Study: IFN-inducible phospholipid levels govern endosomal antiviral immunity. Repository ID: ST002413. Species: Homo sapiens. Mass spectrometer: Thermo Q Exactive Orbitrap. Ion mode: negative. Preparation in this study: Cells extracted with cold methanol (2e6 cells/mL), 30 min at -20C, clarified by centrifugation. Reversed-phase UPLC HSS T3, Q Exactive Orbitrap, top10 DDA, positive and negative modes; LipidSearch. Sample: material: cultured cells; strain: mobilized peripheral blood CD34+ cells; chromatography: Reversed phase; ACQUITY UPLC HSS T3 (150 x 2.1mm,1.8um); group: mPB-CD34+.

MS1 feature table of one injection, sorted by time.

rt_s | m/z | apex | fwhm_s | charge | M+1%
802 | 744.395 | 9.7e3 | 20 | - | -
802 | 422.081 | 9.6e3 | 20 | - | -
802 | 756.467 | 6.9e3 | 8 | - | -
803 | 1423.972 | 2.2e4 | 33 | 1 | 97
803 | 874.710 | 1.0e4 | 13 | - | -
803 | 264.937 | 9.5e3 | 18 | - | -
803 | 559.310 | 8.5e3 | 14 | - | -
805 | 1451.992 | 1.1e4 | 28 | - | -
805 | 437.109 | 1.0e4 | 40 | - | -
808 | 1280.001 | 1.2e4 | 125 | - | -
808 | 295.229 | 1.0e4 | 95 | - | -
808 | 1425.977 | 1.0e4 | 18 | - | -
808 | 302.965 | 7.6e3 | 11 | - | -
809 | 707.642 | 1.2e4 | 8 | - | -
809 | 266.152 | 9.3e3 | 20 | - | -
809 | 703.417 | 8.9e3 | 36 | - | -
810 | 1450.991 | 2.2e4 | 28 | - | -
810 | 435.347 | 1.8e4 | 6 | - | -
810 | 208.950 | 1.0e4 | 10 | - | -
812 | 746.490 | 9.7e3 | 10 | - | -
812 | 682.594 | 8.7e3 | 7 | - | -
813 | 448.139 | 9.3e3 | 49 | - | -
814 | 370.162 | 1.9e4 | 280 | - | -
814 | 477.470 | 1.5e4 | 11 | - | -
814 | 1205.965 | 1.3e4 | 15 | - | -
814 | 801.607 | 1.1e4 | 21 | - | -
814 | 233.931 | 9.1e3 | 53 | - | -
814 | 511.185 | 8.5e3 | 13 | - | -
814 | 185.082 | 8.3e3 | 22 | - | -
816 | 1449.987 | 2.5e4 | 35 | - | -
816 | 1105.971 | 1.3e4 | 45 | - | -
816 | 938.636 | 1.0e4 | 10 | - | -
816 | 838.600 | 8.8e3 | 21 | - | -
816 | 332.272 | 8.5e3 | 11 | - | -
816 | 422.081 | 7.9e3 | 10 | - | -
817 | 808.630 | 1.4e4 | 113 | - | -
817 | 509.156 | 1.3e4 | 38 | - | -
817 | 214.190 | 1.2e4 | 128 | - | -
817 | 151.087 | 1.0e4 | 14 | - | -
817 | 894.623 | 9.4e3 | 22 | - | -
